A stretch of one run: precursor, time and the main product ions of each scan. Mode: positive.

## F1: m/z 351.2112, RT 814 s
{91.0493, 6}
{105.0533, 5}
{117.0665, 6}
{133.1003, 5}
{178.7842, 4}
{250.1138, 4}
{261.1091, 4}
{261.2254, 6}
{263.0674, 4}
{269.2029, 4}
{270.0991, 4}
{273.1114, 5}
{279.2261, 21}
{280.2350, 11}
{297.2393, 8}
{305.0927, 5}
{349.1701, 6}
{351.2131, 100}

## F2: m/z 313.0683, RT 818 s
{93.0576, 4}
{97.0576, 6}
{100.0697, 3}
{102.0501, 3}
{105.0788, 3}
{120.0792, 7}
{121.0979, 3}
{259.1900, 4}
{268.2137, 3}
{270.0476, 10}
{277.2220, 4}
{296.1441, 7}
{296.2587, 6}
{297.0392, 3}
{298.0457, 34}
{299.0465, 7}
{311.1688, 4}
{313.0717, 100}

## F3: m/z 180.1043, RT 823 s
{91.0481, 16}
{94.0677, 38}
{96.0420, 51}
{100.0115, 16}
{109.0299, 16}
{112.0366, 83}
{117.0512, 19}
{118.0795, 25}
{120.0388, 91}
{121.0703, 30}
{122.9842, 22}
{132.0352, 20}
{134.0550, 22}
{138.0526, 100}
{146.0787, 43}
{147.0650, 41}
{163.0941, 18}
{180.1058, 23}

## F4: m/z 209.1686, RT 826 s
{92.0481, 21}
{94.0595, 26}
{103.0523, 22}
{106.0629, 37}
{107.0657, 67}
{108.0760, 42}
{109.0729, 23}
{113.0378, 39}
{114.0904, 27}
{115.0559, 26}
{119.0737, 21}
{121.0741, 100}
{122.0778, 89}
{132.0714, 21}
{133.0808, 52}
{134.0794, 38}
{135.0882, 23}
{153.1085, 29}

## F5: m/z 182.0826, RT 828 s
{89.0316, 16}
{90.0431, 18}
{93.0567, 13}
{96.0433, 100}
{97.0519, 24}
{99.0176, 12}
{104.0456, 20}
{106.0589, 24}
{108.0782, 27}
{110.0537, 77}
{111.0635, 21}
{120.0408, 20}
{121.0492, 13}
{133.0771, 15}
{136.0688, 67}
{140.0782, 17}
{164.0718, 19}
{182.0804, 45}

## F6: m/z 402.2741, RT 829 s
{95.0791, 2}
{98.0904, 11}
{103.0523, 2}
{105.0641, 4}
{106.0499, 10}
{107.0839, 3}
{261.2299, 2}
{348.2522, 2}
{350.2636, 2}
{364.1870, 3}
{366.2570, 7}
{367.2879, 2}
{368.2735, 3}
{383.1818, 2}
{400.3571, 100}

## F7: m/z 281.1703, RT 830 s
{91.0447, 86}
{95.0512, 38}
{96.0888, 42}
{107.0671, 61}
{108.0505, 24}
{122.0816, 23}
{137.0667, 40}
{156.0750, 46}
{167.0578, 100}
{255.0614, 46}
{262.0848, 46}
{263.0732, 36}
{263.1647, 63}
{265.0912, 41}
{265.2634, 44}
{272.7659, 42}
{279.0834, 75}
{279.2028, 38}

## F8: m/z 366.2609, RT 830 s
{101.0196, 48}
{105.0595, 87}
{115.0491, 49}
{121.0601, 53}
{154.0838, 47}
{258.1978, 53}
{261.0871, 58}
{268.1385, 91}
{277.2133, 68}
{278.1469, 71}
{279.0856, 63}
{291.0791, 56}
{307.1636, 63}
{311.1973, 100}
{334.1378, 52}
{348.2471, 91}
{351.2751, 65}
{364.2223, 78}

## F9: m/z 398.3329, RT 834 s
{98.0929, 100}
{99.0980, 7}
{105.0694, 6}
{106.0497, 24}
{107.0854, 7}
{109.0986, 7}
{126.1246, 5}
{133.0977, 4}
{259.2042, 5}
{277.2146, 9}
{364.2456, 19}
{382.2582, 18}
{396.3199, 6}

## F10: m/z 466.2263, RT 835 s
{91.0524, 11}
{155.0804, 17}
{173.0881, 21}
{241.1002, 19}
{259.1129, 16}
{277.1269, 100}
{278.1204, 11}
{335.2430, 25}
{336.2538, 13}
{345.1549, 71}
{363.1599, 43}
{364.1570, 15}
{410.2707, 18}
{427.3039, 11}
{428.2776, 19}
{435.1656, 11}
{449.1853, 29}
{464.3010, 17}

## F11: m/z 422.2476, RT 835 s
{95.0763, 2}
{263.1301, 3}
{277.1446, 4}
{288.1227, 2}
{301.1964, 2}
{306.1046, 3}
{307.0852, 2}
{317.1999, 3}
{335.2269, 3}
{364.1143, 2}
{370.2510, 2}
{386.2204, 2}
{387.2622, 3}
{388.2749, 2}
{404.2377, 10}
{405.2540, 2}
{420.2560, 16}
{422.2492, 100}

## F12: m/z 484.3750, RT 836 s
{98.0896, 7}
{281.1023, 3}
{284.1100, 3}
{292.1610, 3}
{296.0450, 3}
{322.1885, 3}
{380.3224, 18}
{382.3170, 8}
{383.3135, 3}
{398.3378, 4}
{412.3010, 4}
{416.1396, 4}
{419.1875, 3}
{450.1937, 4}
{452.1982, 8}
{468.2680, 4}
{482.2708, 7}
{484.3774, 100}

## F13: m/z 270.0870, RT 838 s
{91.0529, 49}
{105.0623, 25}
{107.0743, 76}
{110.0579, 34}
{114.9797, 20}
{115.0477, 52}
{116.0530, 29}
{117.0854, 29}
{118.0606, 38}
{121.0965, 20}
{128.0503, 31}
{130.0634, 25}
{140.0507, 100}
{141.0532, 30}
{154.0611, 40}
{155.0474, 29}
{213.0672, 25}
{251.1973, 23}

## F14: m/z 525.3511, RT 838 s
{111.0465, 18}
{303.1193, 16}
{309.1723, 15}
{335.2332, 58}
{353.2482, 13}
{454.3128, 59}
{455.2939, 24}
{456.3148, 38}
{472.3069, 100}
{473.3008, 30}
{474.3146, 34}
{490.3019, 65}
{491.3135, 16}
{493.3185, 13}
{508.3315, 74}
{509.3192, 35}
{522.3356, 16}
{523.3046, 19}

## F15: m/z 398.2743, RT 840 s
{98.0932, 100}
{99.0961, 7}
{102.0520, 7}
{105.0697, 6}
{107.0823, 8}
{120.0635, 22}
{364.2435, 7}
{378.2572, 6}
{380.2816, 4}
{382.2725, 5}
{396.3152, 12}

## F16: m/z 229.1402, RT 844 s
{103.0486, 42}
{105.0731, 11}
{107.0499, 100}
{108.0683, 15}
{109.0697, 10}
{115.0518, 33}
{117.0790, 15}
{118.0574, 16}
{119.0551, 19}
{120.0665, 15}
{121.0730, 24}
{126.0302, 9}
{135.0898, 23}
{144.0843, 11}
{153.0671, 10}
{155.0576, 10}
{197.0730, 10}
{229.1410, 14}

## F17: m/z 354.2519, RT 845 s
{91.0470, 30}
{95.0000, 30}
{97.0585, 47}
{102.0483, 36}
{102.1213, 42}
{105.0737, 62}
{107.0814, 35}
{109.0971, 32}
{119.0789, 35}
{120.0649, 52}
{265.1971, 37}
{269.0865, 32}
{274.1121, 31}
{323.1929, 32}
{337.0961, 44}
{338.1178, 41}
{340.1252, 46}
{352.1585, 100}

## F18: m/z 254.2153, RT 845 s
{91.0478, 100}
{94.0608, 59}
{95.0788, 53}
{103.0528, 33}
{106.0063, 44}
{109.0918, 54}
{111.0781, 38}
{115.0528, 53}
{117.0626, 48}
{118.0678, 51}
{126.0491, 45}
{133.0758, 84}
{137.0675, 48}
{140.0387, 52}
{146.0492, 58}
{154.0619, 51}
{237.1087, 31}
{252.1359, 29}

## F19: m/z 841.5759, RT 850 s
{120.0610, 10}
{314.2225, 6}
{319.2348, 6}
{320.2502, 8}
{332.2473, 11}
{337.2489, 29}
{338.2555, 31}
{456.3146, 21}
{457.3151, 31}
{458.3265, 6}
{474.3217, 22}
{475.3266, 20}
{476.3240, 10}
{492.3294, 46}
{493.3326, 30}
{510.3421, 100}
{511.3423, 87}
{512.3488, 24}

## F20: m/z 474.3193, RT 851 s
{125.0732, 38}
{133.1002, 37}
{193.0818, 34}
{263.0811, 91}
{270.1140, 43}
{293.1526, 41}
{297.0699, 54}
{309.0960, 100}
{337.2692, 36}
{348.1324, 38}
{354.1748, 40}
{355.2078, 38}
{394.2000, 36}
{395.3195, 40}
{412.2842, 36}
{422.2855, 56}
{454.2295, 35}
{456.3181, 44}

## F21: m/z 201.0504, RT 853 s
{90.0421, 11}
{102.0422, 10}
{103.0527, 53}
{104.0512, 12}
{108.0630, 6}
{113.0406, 7}
{114.0417, 7}
{115.0527, 100}
{116.0588, 11}
{128.0589, 14}
{129.0531, 13}
{130.0636, 84}
{131.0755, 5}
{132.0715, 6}
{140.0474, 18}
{141.0538, 5}
{146.0143, 9}
{155.0603, 16}

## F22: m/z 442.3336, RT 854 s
{105.0677, 10}
{107.0829, 11}
{117.0870, 99}
{118.0891, 9}
{120.0639, 9}
{175.1340, 24}
{286.2004, 21}
{287.1946, 14}
{291.2196, 14}
{305.1611, 12}
{309.2249, 20}
{369.2326, 17}
{387.2619, 12}
{408.2121, 10}
{424.1902, 14}
{425.3033, 90}
{426.3091, 9}
{440.2759, 100}

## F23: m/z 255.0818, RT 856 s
{113.0373, 17}
{115.0504, 7}
{117.0592, 19}
{127.0531, 39}
{128.0506, 56}
{129.0565, 16}
{130.0587, 10}
{140.0480, 18}
{145.0615, 14}
{146.0581, 23}
{154.0654, 100}
{155.0641, 52}
{156.0600, 9}
{166.0631, 7}
{179.0576, 8}
{181.0793, 27}
{209.0743, 10}
{227.0849, 20}

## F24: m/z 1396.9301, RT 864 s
{337.2520, 3}
{412.2841, 36}
{413.2851, 9}
{414.2866, 2}
{430.2949, 68}
{431.2958, 18}
{432.2990, 3}
{448.3047, 56}
{449.3068, 19}
{450.3124, 3}
{466.3163, 100}
{467.3195, 28}
{468.3180, 6}
{931.6249, 88}
{932.6276, 54}
{933.6271, 18}
{934.6285, 3}
{1396.9258, 5}

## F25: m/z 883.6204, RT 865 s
{106.0494, 33}
{320.2446, 32}
{337.2455, 47}
{384.2656, 94}
{385.2798, 29}
{400.2924, 38}
{401.2979, 27}
{402.4302, 24}
{413.2901, 33}
{418.3108, 100}
{419.3091, 83}
{420.1783, 31}
{420.2448, 31}
{422.2377, 99}
{426.2998, 41}
{448.2964, 37}
{466.3109, 66}
{480.3194, 99}

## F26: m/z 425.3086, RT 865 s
{91.0528, 6}
{95.0804, 6}
{118.0693, 5}
{319.2379, 7}
{337.2515, 33}
{338.2433, 7}
{339.2489, 4}
{354.2758, 100}
{355.2820, 27}
{356.2829, 4}
{372.2867, 44}
{373.2796, 9}
{390.2953, 15}
{406.3050, 5}
{407.2469, 5}
{408.3076, 10}
{409.2958, 4}
{423.2453, 9}

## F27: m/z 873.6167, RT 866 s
{320.2415, 18}
{337.2538, 44}
{338.2557, 39}
{339.2538, 21}
{354.2739, 16}
{355.2788, 21}
{408.3090, 30}
{409.3127, 36}
{412.2817, 59}
{413.2831, 76}
{414.2860, 19}
{430.2999, 26}
{431.2946, 22}
{448.3045, 30}
{449.3084, 26}
{466.3138, 100}
{467.3185, 76}
{468.3083, 28}

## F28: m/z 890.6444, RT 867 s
{337.2502, 38}
{338.2535, 44}
{354.2745, 27}
{355.2823, 20}
{408.3125, 21}
{409.3063, 25}
{412.2805, 52}
{413.2850, 100}
{414.2906, 33}
{430.2930, 27}
{431.3009, 26}
{466.3190, 50}
{467.3205, 55}
{468.3199, 33}
{484.3411, 26}
{874.6202, 59}
{875.6221, 66}
{876.6249, 16}

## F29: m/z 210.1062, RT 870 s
{89.0361, 8}
{90.0408, 4}
{108.0368, 3}
{113.0380, 4}
{114.0417, 4}
{115.0517, 100}
{116.0501, 25}
{117.0551, 34}
{118.0595, 5}
{128.0569, 7}
{129.0578, 6}
{140.0482, 13}
{141.0571, 4}
{142.0553, 8}
{143.0580, 9}
{168.0706, 4}
{169.0753, 6}
{210.1054, 10}

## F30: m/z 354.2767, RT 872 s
{107.0738, 26}
{118.0904, 35}
{123.0807, 30}
{135.0641, 25}
{262.2068, 30}
{268.0734, 26}
{277.2261, 33}
{290.0586, 25}
{309.1030, 30}
{318.1998, 32}
{319.2339, 58}
{323.1679, 50}
{326.1570, 28}
{334.1684, 29}
{335.1216, 25}
{337.2545, 100}
{338.2375, 46}
{352.2104, 81}

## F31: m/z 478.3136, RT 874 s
{105.0663, 17}
{106.0495, 53}
{111.0458, 15}
{118.0614, 18}
{133.0850, 14}
{304.1487, 19}
{320.1821, 55}
{337.2526, 23}
{365.2696, 13}
{426.3048, 40}
{427.2918, 14}
{442.2906, 44}
{444.2951, 37}
{460.3106, 69}
{461.3133, 65}
{462.3004, 35}
{476.2439, 30}
{478.3141, 100}

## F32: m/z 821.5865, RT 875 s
{120.0688, 21}
{337.2523, 19}
{380.2670, 12}
{382.2984, 20}
{396.2635, 16}
{398.2784, 19}
{400.2969, 35}
{406.2374, 15}
{414.2878, 51}
{415.2842, 29}
{416.2809, 21}
{418.3189, 100}
{422.2548, 29}
{424.2604, 15}
{436.2634, 24}
{440.2876, 27}
{452.2632, 11}
{494.2391, 10}

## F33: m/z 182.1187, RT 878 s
{96.0407, 41}
{102.0435, 29}
{110.0060, 24}
{115.0473, 100}
{117.0571, 41}
{120.8663, 17}
{121.0452, 42}
{126.0364, 36}

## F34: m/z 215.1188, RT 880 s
{102.0398, 10}
{103.0510, 58}
{104.0586, 17}
{106.0589, 13}
{107.0488, 45}
{116.0533, 13}
{117.0542, 25}
{118.0407, 68}
{119.0416, 14}
{120.0457, 21}
{121.0717, 7}
{128.0856, 7}
{130.0589, 100}
{131.0507, 50}
{140.0377, 8}
{140.1334, 8}
{143.0893, 7}
{145.0572, 7}

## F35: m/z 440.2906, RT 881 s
{114.0321, 7}
{125.0816, 5}
{291.1111, 5}
{303.1353, 100}
{304.1356, 19}
{305.1320, 7}
{320.1445, 9}
{321.2410, 5}
{353.2470, 6}
{374.1609, 5}
{378.2950, 7}
{389.2682, 8}
{420.2568, 11}
{421.1749, 7}
{421.2718, 6}
{422.2657, 11}
{438.2720, 33}
{440.2893, 67}

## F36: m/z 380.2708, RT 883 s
{103.0408, 21}
{105.0686, 43}
{106.0453, 29}
{107.0341, 24}
{119.0771, 39}
{154.1104, 32}
{263.1413, 22}
{275.1905, 32}
{277.2261, 30}
{288.2811, 23}
{317.2433, 30}
{322.1060, 26}
{336.1385, 22}
{336.2551, 27}
{363.1492, 23}
{364.2383, 100}
{378.2262, 48}
{380.2669, 54}

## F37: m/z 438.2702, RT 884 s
{95.0750, 3}
{108.0724, 3}
{113.0633, 3}
{149.1104, 3}
{279.1705, 13}
{303.1380, 14}
{304.1362, 3}
{307.1572, 4}
{317.2121, 5}
{335.2143, 7}
{369.2609, 3}
{374.2568, 13}
{418.2525, 12}
{419.2550, 3}
{420.2779, 9}
{421.2972, 3}
{422.2256, 3}
{436.2647, 100}

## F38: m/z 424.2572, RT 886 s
{98.0527, 4}
{105.0646, 10}
{106.0762, 4}
{299.2126, 6}
{322.2669, 25}
{323.2797, 11}
{353.2427, 28}
{354.2476, 12}
{371.2554, 25}
{372.2636, 5}
{386.2389, 4}
{389.2655, 5}
{404.2423, 4}
{406.2576, 25}
{407.2539, 10}
{408.2738, 5}
{422.2506, 32}
{424.2626, 100}

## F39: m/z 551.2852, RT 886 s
{99.1101, 8}
{105.0629, 13}
{267.1589, 8}
{273.1295, 100}
{278.1490, 11}
{279.1699, 41}
{320.2138, 12}
{323.1159, 8}
{342.1888, 8}
{358.2011, 8}
{378.2995, 10}
{386.2145, 24}
{388.1899, 8}
{414.2924, 10}
{417.2117, 9}
{503.3131, 10}
{518.2251, 8}
{549.1720, 11}

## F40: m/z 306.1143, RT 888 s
{91.0503, 7}
{97.0100, 14}
{99.0230, 89}
{100.0279, 12}
{101.0181, 7}
{105.0587, 6}
{111.0464, 6}
{120.0414, 5}
{143.0814, 6}
{152.0514, 96}
{153.0541, 19}
{259.1354, 6}
{273.1867, 5}
{274.1494, 5}
{278.1362, 7}
{290.1326, 6}
{304.1263, 6}
{306.1151, 100}

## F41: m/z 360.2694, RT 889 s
{90.0506, 8}
{93.0638, 4}
{95.0816, 10}
{105.0663, 10}
{109.0946, 10}
{119.0856, 5}
{278.2537, 8}
{281.2230, 7}
{298.2426, 21}
{306.2335, 8}
{307.2336, 6}
{323.2273, 14}
{324.2531, 70}
{324.3740, 6}
{325.2444, 12}
{341.2454, 100}
{342.2495, 21}
{343.2524, 8}

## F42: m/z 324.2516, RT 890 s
{94.0564, 67}
{96.0618, 57}
{105.0580, 65}
{115.0506, 64}
{117.0855, 64}
{121.0914, 67}
{122.1006, 64}
{126.0358, 100}
{131.0604, 62}
{137.0897, 58}
{211.0975, 61}
{264.2259, 57}
{271.1598, 65}
{275.1943, 61}
{277.2008, 94}
{278.1960, 64}
{306.1727, 64}
{307.1182, 83}

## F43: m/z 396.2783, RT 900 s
{98.0930, 22}
{102.0525, 9}
{105.0670, 3}
{107.0820, 3}
{120.0643, 13}
{133.1018, 3}
{272.1470, 3}
{277.2164, 6}
{378.2638, 16}
{379.2684, 5}
{394.3098, 100}

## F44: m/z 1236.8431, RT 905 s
{335.2358, 9}
{353.2472, 49}
{354.2489, 14}
{371.2570, 24}
{372.2593, 7}
{389.2679, 69}
{390.2715, 20}
{391.2701, 3}
{407.2786, 6}
{424.3059, 55}
{425.3073, 17}
{813.5492, 21}
{814.5490, 12}
{815.5583, 3}
{830.5754, 100}
{831.5798, 59}
{832.5791, 19}
{833.5836, 4}

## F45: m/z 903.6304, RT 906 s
{337.2538, 27}
{396.2708, 21}
{426.2964, 45}
{427.3033, 62}
{428.3043, 25}
{444.3093, 19}
{445.3100, 25}
{447.3105, 9}
{463.3284, 20}
{480.3266, 61}
{481.3314, 100}
{482.3376, 54}
{483.3257, 15}
{497.3535, 20}
{498.3542, 50}
{499.3531, 12}
{500.2267, 18}
{502.3094, 14}

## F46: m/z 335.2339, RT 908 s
{89.0586, 34}
{105.0700, 100}
{111.0803, 43}
{116.0671, 49}
{119.0650, 42}
{120.0761, 70}
{141.0629, 37}
{143.0808, 42}
{170.1134, 42}
{264.1029, 37}
{275.1715, 39}
{280.0845, 89}
{291.1972, 71}
{293.1970, 40}
{293.9311, 42}
{317.2314, 83}
{318.2170, 42}
{319.2932, 57}

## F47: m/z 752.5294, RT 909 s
{102.0520, 12}
{120.0639, 47}
{121.0703, 3}
{310.2342, 4}
{328.2469, 78}
{329.2487, 16}
{346.2585, 100}
{347.2609, 22}

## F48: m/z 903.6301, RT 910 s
{320.2449, 19}
{338.2508, 24}
{426.3007, 79}
{427.2982, 61}
{428.3076, 29}
{445.3105, 46}
{447.3057, 16}
{462.3199, 24}
{464.3332, 15}
{480.3343, 74}
{481.3336, 100}
{482.3350, 70}
{497.3466, 38}
{498.3486, 64}
{499.3525, 22}
{500.2365, 30}
{502.3114, 57}
{888.3167, 13}

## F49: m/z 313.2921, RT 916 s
{91.0462, 2}
{105.0675, 3}
{115.0481, 1}
{118.0791, 2}
{119.0859, 2}
{253.2580, 2}
{254.2336, 2}
{267.1446, 5}
{268.1397, 2}
{270.1189, 1}
{271.2919, 1}
{272.1211, 2}
{275.1988, 4}
{293.2036, 2}
{296.2770, 13}
{297.2733, 3}
{311.2187, 1}
{313.2933, 100}

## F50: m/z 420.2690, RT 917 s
{91.0416, 20}
{102.0511, 50}
{117.0663, 18}
{120.0671, 78}
{124.0409, 43}
{283.2937, 22}
{289.1480, 20}
{302.1064, 33}
{303.1358, 18}
{317.2191, 22}
{322.2761, 62}
{351.2184, 19}
{364.2864, 28}
{369.2299, 26}
{382.2870, 100}
{383.2902, 57}
{400.2880, 22}
{418.2466, 18}

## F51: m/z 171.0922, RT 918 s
{89.0327, 20}
{93.0392, 16}
{98.0891, 12}
{102.0377, 13}
{103.0625, 33}
{104.0477, 100}
{113.9492, 6}
{115.0592, 12}
{116.0506, 32}
{126.0519, 13}
{128.0490, 6}
{171.0931, 42}

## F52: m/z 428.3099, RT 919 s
{102.0501, 9}
{105.0661, 6}
{107.0821, 13}
{120.0640, 9}
{266.1255, 11}
{275.1982, 28}
{293.2085, 24}
{296.1919, 7}
{337.2354, 8}
{348.2621, 11}
{366.2653, 8}
{376.2506, 10}
{392.2506, 10}
{394.2604, 100}
{395.2537, 17}
{410.2606, 10}
{412.2685, 34}
{413.2514, 8}

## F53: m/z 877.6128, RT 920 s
{133.0808, 26}
{147.1106, 26}
{337.2401, 24}
{364.2525, 35}
{382.3011, 38}
{398.2618, 26}
{400.2634, 31}
{415.2778, 46}
{416.2985, 100}
{417.2945, 31}
{418.3150, 75}
{436.2626, 42}
{446.3362, 24}
{452.2616, 57}
{464.3396, 70}
{465.3392, 33}
{466.3151, 52}
{467.1484, 27}

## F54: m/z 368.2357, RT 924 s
{107.0775, 4}
{123.0467, 3}
{269.1874, 4}
{276.1925, 3}
{290.0817, 3}
{292.1240, 3}
{297.2162, 3}
{306.2401, 13}
{308.2560, 3}
{315.2300, 3}
{317.2205, 3}
{320.3212, 3}
{324.1972, 3}
{334.1356, 4}
{350.2323, 8}
{352.2764, 9}
{366.2463, 6}
{368.2376, 100}

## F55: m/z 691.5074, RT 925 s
{102.0519, 10}
{120.0640, 32}
{284.0995, 2}
{310.2366, 3}
{328.2471, 100}
{329.2509, 18}
{330.2514, 4}
{346.2575, 37}
{347.2591, 10}

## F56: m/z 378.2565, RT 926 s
{91.0484, 27}
{94.0593, 10}
{95.0467, 100}
{98.0603, 10}
{107.0560, 10}
{119.0867, 13}
{129.0717, 10}
{135.1010, 11}
{259.1982, 20}
{273.0853, 10}
{284.1287, 16}
{332.1272, 10}
{340.2946, 13}
{358.2936, 27}
{361.2620, 10}
{376.2252, 25}
{376.3325, 12}
{378.2536, 33}

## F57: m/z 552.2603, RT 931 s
{155.0636, 6}
{156.0683, 5}
{259.1154, 19}
{277.1314, 44}
{278.1235, 8}
{289.0934, 5}
{327.1404, 19}
{329.1496, 5}
{345.1551, 100}
{346.1645, 13}
{354.1234, 5}
{363.1617, 48}
{364.1740, 19}
{431.1923, 29}
{449.2022, 21}
{450.2044, 6}
{534.2458, 5}
{550.2735, 6}

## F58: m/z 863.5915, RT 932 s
{120.0655, 42}
{280.2272, 32}
{396.2730, 67}
{397.2654, 28}
{398.3035, 70}
{414.2861, 70}
{415.2802, 100}
{416.2922, 81}
{417.2931, 31}
{418.3141, 47}
{422.2581, 36}
{424.2603, 28}
{432.3085, 51}
{434.2838, 31}
{450.2623, 30}
{451.2847, 29}
{452.2575, 100}
{538.2181, 33}

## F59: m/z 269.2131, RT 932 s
{91.0467, 26}
{93.0647, 19}
{95.0800, 100}
{97.0998, 9}
{98.9785, 17}
{105.0807, 30}
{107.0897, 65}
{127.8318, 4}
{129.0684, 15}
{135.1077, 24}
{137.0913, 26}
{165.0690, 13}
{267.3061, 4}

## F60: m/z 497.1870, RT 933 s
{115.0504, 35}
{117.0646, 36}
{130.0408, 45}
{265.0657, 41}
{276.1239, 43}
{280.1393, 32}
{302.0885, 37}
{317.1021, 43}
{355.2714, 35}
{390.1590, 100}
{421.3090, 45}
{444.3061, 35}
{451.2086, 48}
{452.1779, 40}
{462.3130, 33}
{469.2038, 45}
{479.1680, 38}
{495.2886, 49}

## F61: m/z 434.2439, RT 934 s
{107.0803, 2}
{109.1020, 2}
{110.0643, 1}
{315.1955, 3}
{319.2108, 2}
{321.2517, 5}
{322.2631, 2}
{333.1991, 5}
{339.2705, 8}
{372.2492, 16}
{380.2814, 2}
{390.2254, 3}
{414.2982, 26}
{415.2991, 6}
{416.2422, 6}
{418.2603, 2}
{432.2783, 3}
{434.2496, 100}

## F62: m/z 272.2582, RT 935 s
{93.0655, 3}
{95.0802, 5}
{97.0625, 10}
{108.0796, 11}
{109.0880, 13}
{117.0449, 14}
{118.0539, 11}
{127.9006, 2}
{129.0808, 13}
{143.0729, 8}
{169.0746, 6}
{213.2350, 8}
{254.2446, 8}
{256.0905, 17}
{257.2729, 4}
{272.2601, 100}

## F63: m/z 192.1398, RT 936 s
{91.0486, 58}
{92.0519, 8}
{95.0784, 4}
{103.0443, 6}
{104.0529, 4}
{105.0657, 4}
{106.0673, 4}
{107.0632, 3}
{109.0526, 2}
{111.9827, 4}
{119.0474, 100}
{119.1423, 3}
{120.0542, 15}
{135.0304, 2}

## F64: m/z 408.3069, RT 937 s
{105.0604, 15}
{109.0935, 16}
{110.0643, 27}
{135.0789, 13}
{273.1884, 16}
{277.2050, 39}
{291.1902, 27}
{353.2396, 15}
{354.2662, 20}
{362.3004, 24}
{363.3073, 20}
{372.1532, 83}
{372.2940, 13}
{373.1642, 20}
{373.2985, 25}
{390.1439, 27}
{392.2409, 44}
{406.2940, 100}

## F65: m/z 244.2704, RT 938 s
{91.0458, 24}
{115.0498, 100}
{145.1296, 43}
{196.0409, 9}

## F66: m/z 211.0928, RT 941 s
{113.0530, 4}
{114.0433, 5}
{115.0520, 100}
{116.0536, 16}
{117.0965, 2}
{128.0468, 4}
{139.0533, 5}
{140.0493, 14}
{142.0556, 4}
{143.0492, 2}
{169.0824, 5}

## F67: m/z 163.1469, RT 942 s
{92.0523, 27}
{103.0758, 26}
{104.9561, 13}
{105.0734, 100}
{106.0570, 16}
{107.0932, 28}
{108.0792, 35}
{121.0903, 35}
{135.0265, 22}

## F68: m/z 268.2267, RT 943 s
{91.0496, 100}
{93.0740, 38}
{95.0809, 28}
{104.0515, 25}
{105.0678, 53}
{106.0224, 50}
{107.0797, 42}
{109.1045, 42}
{121.1001, 42}
{122.0613, 31}
{138.0489, 34}
{150.1295, 48}
{151.1042, 33}
{195.0380, 25}
{249.1581, 33}
{250.2107, 27}
{254.1015, 24}
{266.1872, 35}

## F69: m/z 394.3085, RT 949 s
{91.0496, 1}
{98.0929, 16}
{99.0945, 1}
{105.0743, 1}
{107.0827, 1}
{119.0801, 1}
{126.1228, 1}
{277.2166, 1}
{350.2839, 2}
{351.2905, 1}
{376.2421, 1}
{378.2610, 1}
{392.2817, 2}
{394.3075, 100}

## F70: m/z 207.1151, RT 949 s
{95.0773, 25}
{105.0694, 100}
{108.0707, 39}
{110.0552, 32}
{111.0278, 24}
{112.0389, 21}
{121.0710, 23}
{122.1392, 15}
{128.0430, 43}
{134.0556, 12}
{140.0303, 20}
{177.0601, 23}
{178.1059, 26}

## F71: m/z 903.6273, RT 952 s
{309.2543, 10}
{337.2599, 12}
{372.2611, 15}
{425.2794, 17}
{426.2888, 49}
{427.2946, 65}
{428.3046, 28}
{445.3294, 19}
{462.3374, 19}
{463.3268, 12}
{465.2980, 11}
{480.3311, 72}
{481.3389, 100}
{482.3390, 82}
{483.3333, 9}
{498.3512, 9}
{500.2950, 29}
{502.3193, 14}

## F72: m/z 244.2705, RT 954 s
{94.1300, 70}
{95.0776, 36}
{102.0382, 95}
{105.0709, 50}
{107.0706, 35}
{112.0659, 32}
{117.0510, 46}
{120.0444, 100}
{120.1117, 47}
{120.9105, 31}
{126.0429, 59}
{133.0942, 46}
{135.1421, 31}
{157.0559, 55}
{158.0813, 74}
{172.0704, 65}
{184.2045, 39}
{213.1635, 46}

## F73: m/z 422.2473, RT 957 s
{102.0549, 1}
{105.0676, 2}
{130.0848, 2}
{273.1905, 1}
{287.2052, 1}
{317.2115, 5}
{318.2187, 2}
{335.2175, 3}
{353.2464, 11}
{360.2503, 2}
{367.2964, 1}
{371.2613, 7}
{378.1486, 1}
{385.3037, 10}
{404.2472, 6}
{405.2375, 3}
{406.2599, 2}
{422.2527, 100}

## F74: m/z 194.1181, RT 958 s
{91.0505, 66}
{96.0383, 100}
{112.0401, 24}
{113.0654, 25}
{119.0445, 22}
{120.0429, 47}
{121.0996, 21}
{138.0503, 73}
{145.8834, 7}
{146.0637, 27}

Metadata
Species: Bacillus axarquiensis
Mass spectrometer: micrOTOF-Q II
Preparation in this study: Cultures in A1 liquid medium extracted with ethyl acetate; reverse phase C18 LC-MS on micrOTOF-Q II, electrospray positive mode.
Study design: Marine bacteria isolates were grown in A1 liquid medium and extracted with ethyl acetate for molecular networking. Isolates are annotated with insecticidal and cytotoxic activity and origin.
Medium: A1 liquid medium
Insecticidal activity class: C
Extract: ethyl acetate
Material: bacterial culture extract
Method: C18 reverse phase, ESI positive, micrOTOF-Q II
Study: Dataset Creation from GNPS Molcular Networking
